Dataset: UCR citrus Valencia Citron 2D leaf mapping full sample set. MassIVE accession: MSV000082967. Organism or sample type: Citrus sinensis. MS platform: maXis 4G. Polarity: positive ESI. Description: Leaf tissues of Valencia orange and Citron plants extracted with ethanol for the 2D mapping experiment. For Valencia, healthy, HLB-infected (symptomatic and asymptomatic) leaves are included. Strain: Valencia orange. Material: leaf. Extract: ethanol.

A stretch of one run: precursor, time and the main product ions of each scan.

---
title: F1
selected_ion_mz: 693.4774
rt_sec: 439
mass_to_charge: [133.0980, 170.0467, 177.1121, 233.1557, 237.1425, 251.0541, 276.1534, 329.2082, 349.2233, 361.1920, 374.2601, 416.4384, 422.2704, 437.1802, 463.1608, 505.2377, 526.7424, 546.4550, 547.0020, 562.3038, 569.3092, 585.0916, 588.4373, 615.8979, 621.1661, 689.5299, 691.4633, 693.4748]
i: [2, 2, 2, 2, 2, 2, 2, 2, 2, 2, 2, 2, 3, 2, 2, 3, 2, 3, 2, 2, 2, 2, 2, 2, 2, 3, 13, 100]

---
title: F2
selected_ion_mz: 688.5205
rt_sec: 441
mass_to_charge: [80.0225, 105.0681, 117.0866, 129.0670, 164.0160, 167.0448, 171.1104, 175.1339, 184.0686, 201.0363, 214.8711, 234.1682, 253.1322, 300.1942, 307.2246, 318.1630, 342.9505, 371.1710, 408.3059, 487.3291, 513.3672, 515.1696, 524.3957, 526.3636, 614.2050, 640.8217, 686.3972, 688.5151]
i: [33, 38, 42, 33, 53, 42, 49, 96, 78, 49, 38, 64, 49, 29, 58, 53, 67, 44, 56, 38, 58, 40, 51, 44, 40, 33, 64, 100]

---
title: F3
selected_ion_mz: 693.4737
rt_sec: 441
mass_to_charge: [89.0590, 123.0753, 128.0600, 189.1527, 193.1200, 221.1447, 233.1742, 291.1564, 313.2155, 354.1544, 452.9167, 453.7052, 460.2184, 465.1561, 515.3618, 539.2782, 579.0010, 583.2117, 592.6877, 654.0198, 658.3794, 660.2413, 689.5370, 690.4825, 690.5566, 691.4575, 691.8929, 693.4731]
i: [3, 2, 2, 2, 2, 3, 2, 2, 3, 2, 3, 2, 2, 2, 2, 2, 2, 2, 2, 2, 2, 3, 2, 3, 5, 11, 2, 100]

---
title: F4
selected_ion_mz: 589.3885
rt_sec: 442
mass_to_charge: [133.0877, 189.1307, 201.0092, 255.1685, 287.1441, 292.1323, 314.9296, 315.0455, 329.1620, 333.2464, 386.2127, 389.1478, 391.2581, 392.1886, 402.2502, 414.2092, 445.2280, 462.2553, 500.0705, 525.1925, 564.9683, 568.3563, 584.3885, 587.3105, 587.3892, 587.4390, 589.3934]
i: [5, 7, 8, 5, 8, 10, 8, 7, 8, 5, 7, 5, 6, 5, 6, 7, 5, 5, 10, 9, 4, 5, 5, 6, 4, 4, 100]

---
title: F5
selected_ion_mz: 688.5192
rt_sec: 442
mass_to_charge: [85.0674, 117.0884, 175.1102, 191.1394, 233.1737, 241.1929, 242.9274, 247.1762, 300.9789, 349.2355, 361.2381, 403.0409, 480.2139, 481.2037, 503.2043, 510.2462, 521.1630, 534.0912, 535.2901, 546.5632, 547.2343, 578.7290, 603.3027, 651.2449, 660.3943, 668.0596, 671.5633, 688.5139]
i: [36, 100, 27, 36, 25, 42, 67, 31, 47, 44, 38, 42, 31, 49, 36, 40, 27, 33, 29, 51, 38, 51, 35, 33, 33, 33, 33, 84]

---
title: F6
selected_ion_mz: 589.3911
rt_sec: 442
mass_to_charge: [88.0822, 134.0315, 145.0186, 155.0366, 187.0681, 231.1729, 273.0922, 309.1148, 343.0172, 343.2217, 361.9756, 374.4204, 385.1632, 404.0749, 438.1175, 446.2918, 452.9661, 465.4198, 501.1923, 502.2101, 502.7580, 503.1229, 526.1237, 529.0269, 543.2184, 557.3591, 587.3072, 587.3701]
i: [49, 72, 40, 53, 57, 62, 34, 68, 51, 47, 45, 43, 40, 38, 40, 60, 43, 79, 57, 38, 45, 47, 40, 51, 49, 51, 38, 100]

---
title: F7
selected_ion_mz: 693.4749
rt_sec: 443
mass_to_charge: [182.1296, 219.0158, 225.0671, 246.9580, 265.2377, 309.1458, 314.9521, 321.1660, 335.2115, 339.9496, 345.2447, 368.1094, 375.2135, 399.2439, 421.2965, 526.3035, 539.3232, 563.3683, 593.1652, 601.6944, 604.3188, 635.4246, 637.6309, 690.2855, 690.4473, 691.3986, 691.4581, 693.4754]
i: [6, 4, 5, 9, 5, 7, 4, 4, 4, 5, 6, 5, 7, 4, 4, 4, 4, 6, 4, 4, 5, 4, 5, 6, 5, 8, 19, 100]

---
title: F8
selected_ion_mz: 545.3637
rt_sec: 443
mass_to_charge: [175.1327, 197.1155, 210.1087, 227.1215, 283.1469, 288.9538, 303.9610, 319.1666, 331.1783, 371.1531, 387.2372, 399.0967, 408.0195, 408.2355, 435.1627, 460.2098, 481.6530, 483.2113, 484.2476, 496.8201, 501.1765, 510.0087, 525.2601, 526.5004, 529.1099, 543.2928, 543.3456, 545.3618]
i: [5, 5, 5, 5, 5, 5, 5, 6, 5, 5, 5, 7, 6, 6, 5, 5, 5, 5, 5, 6, 5, 6, 9, 5, 5, 6, 5, 100]

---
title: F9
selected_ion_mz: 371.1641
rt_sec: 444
mass_to_charge: [92.0513, 111.1119, 148.0434, 174.0124, 185.1306, 189.1280, 206.1068, 223.1822, 241.1463, 245.1422, 269.8847, 279.2292, 303.1187, 324.3094, 327.9289, 328.1967, 343.0063, 345.1666, 351.2315, 353.2473, 358.0942, 369.3247, 371.1609]
i: [9, 9, 8, 12, 9, 8, 7, 9, 8, 5, 5, 4, 7, 9, 4, 8, 8, 4, 7, 12, 3, 11, 100]

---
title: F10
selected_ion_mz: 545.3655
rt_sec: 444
mass_to_charge: [135.1127, 182.0922, 201.1232, 227.1174, 275.1034, 275.1977, 277.2173, 341.2690, 368.9292, 371.1401, 371.1644, 383.1712, 385.2232, 414.1782, 419.1626, 425.2722, 440.2501, 443.2114, 457.2112, 461.1035, 468.1883, 486.2059, 503.3151, 522.1758, 542.3324, 543.3291, 543.3844, 545.3661]
i: [10, 5, 6, 7, 6, 5, 7, 6, 6, 6, 6, 8, 8, 7, 7, 7, 7, 11, 7, 6, 9, 7, 6, 6, 5, 15, 9, 100]

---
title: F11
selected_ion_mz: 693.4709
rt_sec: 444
mass_to_charge: [149.0749, 191.1406, 246.0938, 304.2324, 309.1664, 316.9695, 331.8918, 369.1159, 371.1573, 375.2071, 429.1544, 432.1190, 453.2102, 489.5891, 499.9784, 514.9162, 534.5798, 540.2324, 571.2780, 575.0712, 579.1442, 601.2935, 638.2233, 673.4418, 689.4272, 690.4447, 691.4625, 693.4766]
i: [7, 4, 6, 4, 4, 4, 4, 4, 17, 7, 6, 6, 3, 4, 4, 4, 4, 3, 6, 4, 4, 4, 3, 7, 4, 3, 12, 100]

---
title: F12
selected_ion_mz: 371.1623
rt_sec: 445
mass_to_charge: [117.0749, 133.0794, 133.0978, 163.1436, 202.1607, 220.1208, 239.1118, 248.9435, 251.1546, 267.0925, 275.1866, 313.8258, 314.1159, 323.1206, 328.2863, 329.1778, 343.8742, 347.2220, 351.9807, 353.1836, 353.2641, 357.0727, 358.1014, 359.0278, 360.1027, 361.2510, 368.2144, 371.1620]
i: [6, 5, 9, 9, 11, 8, 12, 9, 8, 7, 9, 6, 7, 5, 6, 8, 6, 8, 11, 9, 6, 7, 12, 9, 9, 13, 5, 100]

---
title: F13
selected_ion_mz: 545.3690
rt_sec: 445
mass_to_charge: [95.0468, 125.0923, 132.9865, 159.1119, 227.9700, 249.1425, 258.9971, 300.1419, 331.2264, 335.1907, 367.1444, 370.7385, 401.1721, 419.2032, 420.0879, 442.1857, 460.2033, 465.1169, 484.1622, 499.2092, 500.7132, 527.2593, 528.2461, 536.3851, 542.3376, 543.2853, 543.3470, 545.3643]
i: [7, 7, 8, 7, 10, 7, 9, 6, 8, 5, 6, 9, 6, 6, 5, 5, 14, 5, 4, 7, 5, 5, 7, 5, 7, 10, 17, 100]

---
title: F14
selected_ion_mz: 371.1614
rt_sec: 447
mass_to_charge: [99.0798, 105.0303, 119.0483, 123.1157, 134.9500, 136.9831, 205.9231, 220.1251, 247.0946, 247.9663, 271.0532, 290.1276, 296.2626, 301.1949, 323.0925, 324.0966, 326.2296, 326.3166, 327.1978, 345.2081, 346.2209, 355.1691, 361.2341, 367.1800, 367.3582, 369.1667, 369.2001, 371.1623]
i: [6, 9, 5, 6, 10, 7, 6, 9, 7, 6, 7, 7, 10, 9, 9, 7, 9, 5, 9, 9, 10, 5, 6, 8, 8, 7, 6, 100]

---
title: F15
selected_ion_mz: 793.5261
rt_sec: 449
mass_to_charge: [100.0818, 117.0696, 117.0900, 164.0097, 165.0503, 265.0780, 277.2141, 297.1400, 317.0056, 336.0372, 349.1058, 401.2635, 406.2638, 446.1619, 460.1664, 513.1763, 517.3976, 559.2328, 575.1405, 578.7352, 651.8893, 684.4797, 727.2454, 762.3246, 789.5274, 790.5956, 791.5088, 793.5256]
i: [3, 3, 3, 3, 3, 3, 3, 3, 2, 3, 3, 3, 2, 2, 3, 2, 2, 2, 2, 3, 3, 3, 2, 3, 2, 3, 11, 100]

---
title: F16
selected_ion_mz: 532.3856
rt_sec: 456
mass_to_charge: [89.0588, 133.0775, 163.0001, 177.1208, 178.9414, 195.0000, 209.1174, 233.1870, 277.2127, 279.1517, 280.9119, 318.1567, 321.2408, 336.0673, 361.1811, 366.2754, 385.1920, 403.2171, 404.2297, 406.1610, 451.3068, 469.2461, 470.2280, 509.1630, 515.3527, 516.3464, 518.3462, 529.3207]
i: [47, 23, 28, 46, 26, 30, 25, 45, 32, 30, 25, 28, 46, 29, 28, 23, 24, 40, 28, 26, 28, 37, 22, 26, 100, 36, 26, 24]

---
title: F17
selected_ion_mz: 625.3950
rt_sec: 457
mass_to_charge: [87.0790, 145.1200, 147.0743, 186.0980, 203.1346, 218.0775, 239.1797, 269.1591, 274.9737, 365.1571, 377.1417, 383.1474, 393.9915, 401.1723, 425.1091, 437.0157, 461.1855, 466.2105, 504.2122, 521.2941, 534.1169, 546.2109, 606.3624, 620.7842, 622.0051, 622.0414, 622.4126, 625.3934]
i: [11, 10, 10, 5, 4, 7, 7, 5, 7, 6, 6, 9, 5, 7, 6, 7, 5, 4, 7, 4, 11, 7, 4, 9, 6, 6, 5, 100]

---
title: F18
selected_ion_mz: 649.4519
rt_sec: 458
mass_to_charge: [109.0983, 147.0149, 185.0090, 195.1763, 234.1889, 247.2039, 277.1920, 278.2145, 293.1320, 330.0860, 343.2294, 421.1573, 426.1818, 438.1838, 487.1880, 543.1067, 545.1988, 548.6937, 575.0184, 623.2275, 646.2316, 646.4386, 647.3896, 647.4366, 649.4464]
i: [7, 6, 7, 7, 4, 6, 5, 9, 7, 5, 9, 6, 6, 8, 5, 11, 7, 10, 4, 4, 5, 5, 8, 5, 100]

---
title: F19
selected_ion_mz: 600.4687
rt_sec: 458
mass_to_charge: [101.0588, 117.0843, 125.0991, 147.1193, 175.1334, 187.1152, 194.0968, 198.0488, 221.0470, 221.1426, 233.1732, 255.1038, 266.0567, 293.2422, 341.2186, 451.0808, 499.1047, 517.0048, 517.2550, 536.7430, 541.2843, 553.2964, 583.4140, 583.4536, 584.4423, 597.2833, 597.3819, 600.4728]
i: [100, 49, 34, 31, 88, 48, 49, 48, 52, 30, 46, 39, 49, 33, 36, 39, 30, 40, 27, 43, 28, 43, 27, 33, 27, 33, 27, 96]

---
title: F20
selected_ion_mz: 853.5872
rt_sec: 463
mass_to_charge: [97.1023, 117.0913, 175.1378, 230.1111, 271.1497, 334.1664, 364.9614, 414.0042, 482.2235, 499.8705, 531.3986, 584.9442, 618.2214, 655.6021, 681.8746, 684.1774, 714.0955, 715.4668, 795.5481, 808.0025, 817.4757, 849.5995, 849.6459, 850.4596, 850.5345, 850.6412, 851.6210, 853.5902]
i: [1, 4, 1, 4, 1, 1, 1, 1, 1, 1, 2, 3, 1, 2, 1, 2, 1, 1, 1, 4, 1, 2, 4, 1, 2, 3, 2, 100]

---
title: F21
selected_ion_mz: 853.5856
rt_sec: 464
mass_to_charge: [77.0488, 95.0829, 117.0898, 135.0889, 161.1340, 175.1298, 227.0956, 305.0358, 311.2484, 397.3495, 398.9855, 419.1696, 438.0378, 487.0861, 529.3811, 581.4324, 650.1525, 650.9797, 658.2017, 673.4607, 681.4720, 696.0170, 795.5671, 807.9886, 832.6015, 849.6520, 850.5087, 853.5894]
i: [1, 1, 2, 2, 1, 1, 1, 1, 1, 2, 1, 1, 1, 1, 1, 1, 1, 1, 1, 1, 1, 1, 1, 2, 2, 2, 1, 100]

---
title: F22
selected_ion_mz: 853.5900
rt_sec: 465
mass_to_charge: [107.0823, 117.0942, 149.0618, 175.1339, 180.0528, 185.0411, 235.1162, 291.2120, 361.0974, 363.2069, 376.2618, 390.2592, 503.3132, 507.2872, 524.3193, 552.7025, 605.0238, 623.4141, 640.2568, 684.2607, 693.9914, 807.9890, 836.5882, 849.4713, 849.6129, 849.6458, 850.6464, 853.5898]
i: [2, 2, 2, 2, 2, 1, 1, 1, 2, 1, 1, 1, 2, 1, 1, 1, 2, 1, 1, 2, 1, 5, 1, 1, 2, 2, 2, 100]

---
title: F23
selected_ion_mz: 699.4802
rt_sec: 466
mass_to_charge: [99.0803, 133.0990, 135.0802, 143.0844, 159.0982, 173.1187, 199.0911, 221.1341, 279.0597, 283.1290, 323.0111, 337.1174, 349.0669, 349.1578, 360.2356, 361.2336, 362.2273, 363.2444, 392.2888, 399.0854, 467.1711, 471.1964, 529.3807, 539.3395, 557.3842, 572.3654, 597.2610, 610.2166]
i: [6, 7, 6, 8, 9, 7, 8, 7, 10, 6, 6, 6, 7, 6, 9, 100, 19, 12, 7, 7, 9, 6, 7, 8, 6, 7, 9, 7]

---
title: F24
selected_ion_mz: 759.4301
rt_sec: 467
mass_to_charge: [105.0719, 134.0849, 149.1342, 158.9943, 207.1387, 214.0905, 214.1498, 217.1986, 315.1048, 395.1116, 418.8905, 419.2333, 437.2066, 450.2306, 465.2178, 466.2149, 491.7101, 526.0867, 535.2864, 535.4352, 605.6441, 621.3256, 634.5410, 704.3720, 745.4770, 756.4267, 757.4861, 759.4288]
i: [6, 4, 7, 6, 5, 6, 5, 4, 6, 5, 4, 7, 4, 4, 8, 4, 5, 5, 6, 5, 5, 7, 4, 6, 5, 9, 14, 100]

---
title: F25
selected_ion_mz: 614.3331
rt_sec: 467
mass_to_charge: [105.0663, 133.0861, 171.0784, 178.1134, 232.1356, 278.1572, 284.7799, 287.1553, 320.1798, 321.1683, 335.2183, 363.2935, 375.2395, 406.0811, 414.9924, 427.0712, 449.2852, 477.2464, 499.3467, 506.2117, 553.2313, 589.8182, 594.3035, 599.3137, 611.3179, 611.8408, 612.3676, 614.3336]
i: [14, 30, 12, 9, 10, 15, 9, 11, 10, 10, 10, 8, 9, 8, 8, 8, 8, 11, 8, 8, 8, 9, 9, 9, 18, 18, 9, 100]

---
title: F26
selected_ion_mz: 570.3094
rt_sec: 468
mass_to_charge: [89.0593, 105.0678, 133.0878, 177.1151, 225.1303, 251.1422, 255.1275, 265.1694, 352.1920, 353.2230, 381.1951, 409.1288, 417.2203, 435.2251, 467.5138, 504.2763, 506.7854, 507.2852, 508.2827, 513.3126, 515.2866, 548.8015, 549.3165, 567.2053, 567.3000, 567.8241, 567.9525, 570.3069]
i: [10, 62, 7, 5, 5, 5, 6, 8, 5, 6, 5, 5, 5, 4, 5, 6, 5, 6, 8, 5, 6, 5, 5, 6, 17, 15, 5, 100]

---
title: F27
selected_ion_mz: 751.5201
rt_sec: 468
mass_to_charge: [125.9478, 208.1483, 221.1371, 251.0964, 267.1588, 302.0143, 313.2649, 315.0881, 431.1571, 474.1859, 487.3248, 495.1951, 532.1440, 582.1337, 621.2672, 628.1034, 636.9474, 693.4578, 705.3328, 708.3183, 747.5927, 748.5497, 748.8695, 749.3099, 749.4142, 749.5100, 749.5629, 751.5188]
i: [3, 4, 4, 3, 3, 6, 7, 3, 3, 4, 3, 4, 4, 3, 3, 4, 3, 4, 3, 3, 3, 3, 3, 4, 3, 19, 3, 100]

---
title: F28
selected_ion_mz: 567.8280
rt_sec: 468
mass_to_charge: [80.0563, 89.0608, 105.0684, 177.1124, 187.0441, 195.0541, 199.0929, 208.0993, 225.1268, 227.1249, 236.0862, 254.1390, 271.1541, 273.1371, 277.0992, 278.8794, 370.8888, 372.7265, 405.7108, 420.1284, 455.2547, 459.6869, 466.7571, 488.1267, 508.3121, 545.2828, 565.2210, 567.8207]
i: [9, 9, 100, 8, 8, 16, 9, 11, 11, 18, 9, 10, 10, 9, 10, 11, 10, 8, 8, 8, 8, 10, 11, 10, 10, 8, 9, 22]

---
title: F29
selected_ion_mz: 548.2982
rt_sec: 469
mass_to_charge: [89.0575, 104.0532, 105.0681, 116.0561, 133.0826, 187.0713, 188.1151, 202.0785, 207.0504, 243.1256, 300.1599, 309.0200, 320.9031, 342.2486, 374.2148, 381.2165, 433.2453, 441.2697, 442.7473, 451.5324, 511.2585, 523.2667, 528.7640, 538.0458, 545.2889, 545.7923, 546.2884, 548.2922]
i: [14, 10, 100, 11, 12, 12, 12, 12, 11, 23, 14, 15, 12, 10, 13, 14, 12, 14, 12, 10, 11, 10, 19, 12, 30, 32, 14, 82]

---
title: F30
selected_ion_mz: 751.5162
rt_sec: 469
mass_to_charge: [118.0935, 127.0318, 197.1113, 232.0460, 266.1459, 283.1541, 314.2796, 363.1518, 397.9149, 405.2744, 491.0978, 495.3374, 502.7492, 543.8895, 548.2899, 563.3760, 570.3077, 596.0115, 601.2954, 688.2091, 712.2024, 741.3084, 748.5118, 749.3597, 749.4510, 749.5120, 749.5823, 751.5217]
i: [5, 3, 2, 4, 4, 3, 2, 5, 3, 2, 5, 3, 3, 3, 3, 6, 3, 4, 5, 3, 3, 3, 3, 3, 5, 8, 3, 100]

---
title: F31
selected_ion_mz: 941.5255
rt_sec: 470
mass_to_charge: [91.0524, 105.0696, 106.0699, 134.0845, 147.1152, 155.0692, 163.0076, 188.0642, 207.1003, 225.1038, 243.1182, 305.1127, 307.1424, 349.8233, 419.2523, 445.2447, 462.4261, 479.2368, 520.6904, 611.3225, 612.6768, 749.3299, 837.3555, 920.5318, 937.5610, 938.9516, 939.5979, 941.5244]
i: [4, 13, 3, 5, 3, 4, 3, 3, 4, 4, 5, 3, 4, 4, 6, 4, 3, 5, 4, 5, 4, 4, 4, 4, 9, 4, 3, 100]

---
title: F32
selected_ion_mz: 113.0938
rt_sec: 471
mass_to_charge: [95.0839, 98.0093, 108.9547, 113.0939]
i: [35, 4, 7, 100]

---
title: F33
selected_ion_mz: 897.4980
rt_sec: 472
mass_to_charge: [89.0598, 151.1032, 243.1184, 259.1198, 303.1429, 331.1728, 352.1554, 364.0778, 379.2444, 386.0780, 386.3306, 435.2148, 436.2102, 437.0042, 524.7193, 555.1208, 565.3585, 596.3146, 627.0828, 655.4194, 655.5890, 690.1338, 736.6090, 876.4869, 878.5256, 893.5486, 893.6257, 897.4979]
i: [9, 9, 9, 14, 20, 6, 8, 6, 7, 6, 7, 7, 8, 9, 7, 7, 8, 6, 9, 8, 6, 7, 10, 6, 7, 11, 9, 100]

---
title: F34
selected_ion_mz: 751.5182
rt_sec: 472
mass_to_charge: [151.0267, 156.1000, 253.1396, 319.9211, 327.2146, 329.1210, 345.2243, 389.9908, 413.1922, 413.2657, 415.3148, 417.1641, 443.2218, 457.1841, 491.1967, 504.2520, 507.2766, 515.2543, 532.2086, 569.6987, 653.3080, 662.4524, 703.8293, 705.2997, 748.4888, 749.3933, 749.5077, 751.5278]
i: [8, 10, 9, 10, 7, 6, 8, 19, 15, 6, 12, 6, 9, 6, 7, 7, 8, 14, 8, 12, 10, 9, 10, 7, 17, 10, 23, 100]

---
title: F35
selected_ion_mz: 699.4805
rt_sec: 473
mass_to_charge: [89.0569, 95.0471, 113.0454, 135.0951, 155.0928, 156.0652, 225.1342, 261.1725, 265.0452, 271.9483, 353.2668, 360.1995, 361.2306, 362.2415, 385.0276, 446.1661, 489.1978, 524.2303, 553.0735, 571.2045, 601.4760, 605.3571, 605.4430, 610.2463, 620.5111, 624.1788, 625.3994, 662.9584]
i: [5, 6, 5, 4, 4, 6, 4, 5, 4, 6, 5, 7, 100, 19, 4, 7, 4, 7, 5, 5, 4, 5, 18, 5, 5, 5, 5, 5]

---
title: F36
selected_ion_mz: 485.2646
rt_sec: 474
mass_to_charge: [83.0827, 101.0679, 127.0421, 133.0820, 148.9955, 149.1166, 196.0109, 224.0374, 278.0309, 285.1073, 293.0204, 337.1017, 337.2795, 338.2750, 342.1340, 359.2502, 362.9761, 365.1577, 379.0100, 408.8122, 419.2725, 423.3026, 424.6943, 441.2195, 471.3209, 483.3004]
i: [8, 7, 20, 12, 100, 19, 15, 10, 9, 19, 8, 9, 39, 22, 16, 14, 15, 16, 12, 14, 12, 8, 10, 9, 16, 12]

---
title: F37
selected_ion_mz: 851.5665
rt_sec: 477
mass_to_charge: [97.0601, 145.1001, 163.1124, 163.1467, 193.1258, 246.9040, 292.1960, 313.2745, 314.2732, 354.2161, 423.0370, 437.0417, 461.1955, 495.2674, 500.8881, 507.2451, 508.9158, 509.2155, 539.1951, 619.4227, 626.4683, 635.7481, 693.2777, 700.0725, 719.4292, 848.6024, 849.5485, 851.5707]
i: [3, 3, 3, 3, 3, 3, 3, 4, 3, 3, 3, 3, 3, 3, 3, 5, 3, 3, 3, 3, 3, 4, 3, 3, 4, 3, 6, 100]

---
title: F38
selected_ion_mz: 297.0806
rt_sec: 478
mass_to_charge: [159.1335, 181.1699, 205.0054, 225.0424, 233.1864, 257.0069, 261.0165, 265.0185, 266.9992, 281.0460, 282.0336, 283.0309, 284.0510, 297.0781]
i: [21, 27, 14, 21, 27, 20, 18, 24, 70, 52, 19, 100, 36, 55]

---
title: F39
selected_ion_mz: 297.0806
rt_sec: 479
mass_to_charge: [138.0590, 155.1434, 177.9804, 180.9416, 205.0109, 207.0040, 209.0095, 209.0378, 210.9980, 222.0094, 223.0415, 225.0366, 226.0376, 226.9951, 227.0198, 248.9908, 249.1007, 265.0158, 266.9997, 267.9793, 268.0076, 269.0087, 281.0484, 282.0528, 283.0277, 284.0268, 285.0241, 297.0793]
i: [11, 7, 7, 5, 11, 7, 28, 14, 14, 8, 11, 28, 6, 7, 11, 59, 15, 28, 45, 5, 10, 8, 91, 8, 100, 12, 29, 6]

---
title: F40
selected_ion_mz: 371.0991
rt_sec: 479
mass_to_charge: [91.0713, 105.0301, 152.0484, 167.0382, 193.1008, 211.0946, 220.9556, 231.0137, 251.0412, 268.0156, 268.9785, 269.9793, 275.1981, 281.0515, 285.0072, 286.0097, 287.0138, 289.0091, 299.0538, 303.0212, 309.1329, 322.0750, 354.3297, 355.0687, 356.0155, 356.0708, 357.0670, 371.1034]
i: [11, 13, 12, 13, 8, 14, 11, 8, 8, 19, 27, 14, 8, 14, 86, 15, 18, 9, 20, 8, 11, 8, 9, 100, 9, 9, 14, 12]

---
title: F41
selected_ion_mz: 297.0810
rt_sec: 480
mass_to_charge: [115.0575, 121.0546, 147.1217, 173.0958, 189.9690, 192.9819, 224.0436, 225.0450, 227.0241, 248.9845, 249.9956, 261.2146, 265.0173, 266.0204, 266.9937, 267.0269, 273.9877, 276.9950, 279.2251, 281.0477, 281.1185, 282.0604, 283.0271]
i: [30, 43, 34, 37, 25, 33, 31, 43, 36, 28, 34, 39, 28, 24, 25, 19, 40, 39, 24, 64, 39, 39, 100]

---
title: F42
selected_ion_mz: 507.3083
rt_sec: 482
mass_to_charge: [85.0954, 89.0608, 121.1013, 135.1127, 159.1218, 167.0722, 174.0733, 177.1117, 188.0990, 190.1187, 232.1268, 265.1643, 278.0116, 342.1844, 354.1218, 398.1684, 407.2001, 415.1779, 424.0316, 433.7356, 435.2091, 451.2027, 469.2181, 481.3159, 486.2291, 486.7627, 504.2878, 507.3104]
i: [7, 8, 7, 9, 8, 8, 9, 14, 8, 10, 7, 8, 7, 7, 9, 9, 20, 9, 7, 8, 9, 10, 9, 7, 7, 13, 19, 100]

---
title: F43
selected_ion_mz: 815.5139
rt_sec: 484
mass_to_charge: [89.0593, 133.0843, 137.0726, 199.0905, 213.1124, 227.1173, 229.1118, 257.1373, 331.1701, 375.1985, 376.1992, 391.1965, 404.2367, 435.2165, 465.2546, 479.2474, 493.3053, 641.4426, 727.4559, 729.3956, 730.4100, 743.4119, 743.4825, 744.4037, 794.5224, 811.5621, 812.5519, 815.5132]
i: [1, 1, 1, 2, 1, 1, 1, 2, 1, 2, 1, 1, 1, 2, 1, 2, 1, 1, 2, 7, 3, 3, 1, 2, 2, 2, 2, 100]

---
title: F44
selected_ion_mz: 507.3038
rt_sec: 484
mass_to_charge: [133.0871, 177.1102, 179.0094, 188.1043, 206.0639, 209.0442, 210.1100, 211.0703, 232.1292, 247.1961, 262.1043, 276.1445, 277.0892, 289.1943, 292.0623, 295.0266, 359.1485, 364.1921, 379.8996, 407.2054, 419.2020, 433.6784, 456.2062, 486.2536, 504.2833, 504.7910, 505.2960, 507.3056]
i: [14, 10, 6, 13, 6, 7, 7, 6, 7, 6, 7, 10, 6, 9, 8, 7, 7, 6, 7, 6, 6, 6, 7, 9, 11, 11, 8, 100]

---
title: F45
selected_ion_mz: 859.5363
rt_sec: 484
mass_to_charge: [133.0845, 199.0974, 215.0863, 243.1235, 246.1064, 248.2140, 265.1583, 287.1452, 288.1495, 331.1847, 376.2320, 391.1926, 419.2237, 443.2044, 507.2974, 552.2996, 567.3027, 611.3218, 719.3313, 773.4332, 774.4319, 775.4490, 787.4492, 788.4520, 855.5790, 856.5841, 857.5996, 859.5380]
i: [2, 1, 2, 1, 1, 1, 1, 2, 1, 1, 1, 2, 2, 1, 2, 1, 2, 2, 2, 7, 8, 3, 1, 1, 6, 3, 2, 100]

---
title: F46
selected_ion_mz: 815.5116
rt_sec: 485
mass_to_charge: [89.0588, 121.0586, 133.0840, 155.0658, 172.0586, 195.1219, 199.0939, 215.0905, 243.1152, 247.1942, 257.1316, 287.1405, 303.1388, 315.1730, 392.1836, 435.2271, 463.2570, 479.2470, 507.2791, 683.4333, 715.3875, 729.4039, 730.4017, 731.4136, 743.4171, 811.5590, 812.5547, 815.5114]
i: [2, 1, 1, 1, 1, 1, 2, 1, 2, 1, 1, 1, 1, 1, 1, 1, 2, 2, 1, 1, 1, 11, 7, 1, 2, 4, 2, 100]

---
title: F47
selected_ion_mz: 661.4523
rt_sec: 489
mass_to_charge: [87.0404, 89.0573, 117.0859, 121.0593, 133.0826, 147.0641, 147.0760, 149.0949, 159.1365, 167.0975, 175.0953, 175.1322, 177.0198, 177.1154, 221.1303, 247.2062, 273.2207, 291.2277, 292.2393, 300.9968, 317.2502, 335.2643, 353.2058, 397.3004, 640.4371, 658.3958, 658.5207, 661.4584]
i: [20, 61, 58, 30, 87, 21, 31, 24, 25, 26, 21, 25, 25, 48, 45, 80, 30, 100, 58, 23, 21, 28, 28, 25, 23, 24, 26, 100]

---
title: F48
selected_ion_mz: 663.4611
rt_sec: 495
mass_to_charge: [120.0522, 133.0814, 163.1594, 265.1639, 269.1280, 276.9858, 289.2556, 337.1417, 345.1859, 349.2672, 357.1059, 369.2469, 448.2591, 480.1970, 493.2516, 502.7169, 514.2060, 535.3679, 561.2427, 566.2593, 566.4085, 573.4139, 621.1497, 659.4481, 661.3059, 661.4319, 661.5111, 663.4632]
i: [3, 18, 3, 4, 6, 4, 4, 5, 3, 3, 5, 4, 4, 3, 4, 3, 4, 4, 5, 7, 6, 4, 4, 7, 5, 9, 5, 100]

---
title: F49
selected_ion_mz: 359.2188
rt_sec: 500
mass_to_charge: [219.8630, 357.2388, 359.2143]
i: [11, 5, 100]

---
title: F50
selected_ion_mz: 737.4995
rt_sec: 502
mass_to_charge: [97.0611, 177.0598, 215.1469, 221.1240, 222.1123, 237.1242, 301.1571, 310.1087, 313.2601, 352.1301, 362.1611, 384.0931, 436.2672, 453.1378, 455.1533, 459.0163, 459.0655, 460.8687, 475.1189, 481.1557, 484.1861, 545.2113, 654.2114, 654.5680, 707.4834, 733.4800, 735.4363, 737.5009]
i: [3, 2, 2, 5, 3, 5, 3, 2, 2, 3, 2, 3, 3, 2, 3, 2, 2, 3, 2, 2, 2, 2, 2, 2, 3, 4, 4, 100]

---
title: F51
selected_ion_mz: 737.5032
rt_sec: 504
mass_to_charge: [89.0608, 117.0949, 174.0052, 193.0708, 202.9185, 205.0491, 220.9331, 305.2470, 313.2711, 334.8391, 391.2540, 397.2079, 491.4012, 567.1851, 569.7274, 600.1896, 605.4133, 617.1464, 641.2968, 648.2885, 650.4268, 676.2996, 733.4584, 734.4800, 734.5662, 735.4423, 735.4828, 737.5025]
i: [10, 8, 9, 11, 11, 8, 8, 9, 8, 10, 10, 14, 12, 8, 14, 9, 15, 9, 12, 13, 15, 8, 20, 19, 11, 10, 17, 100]
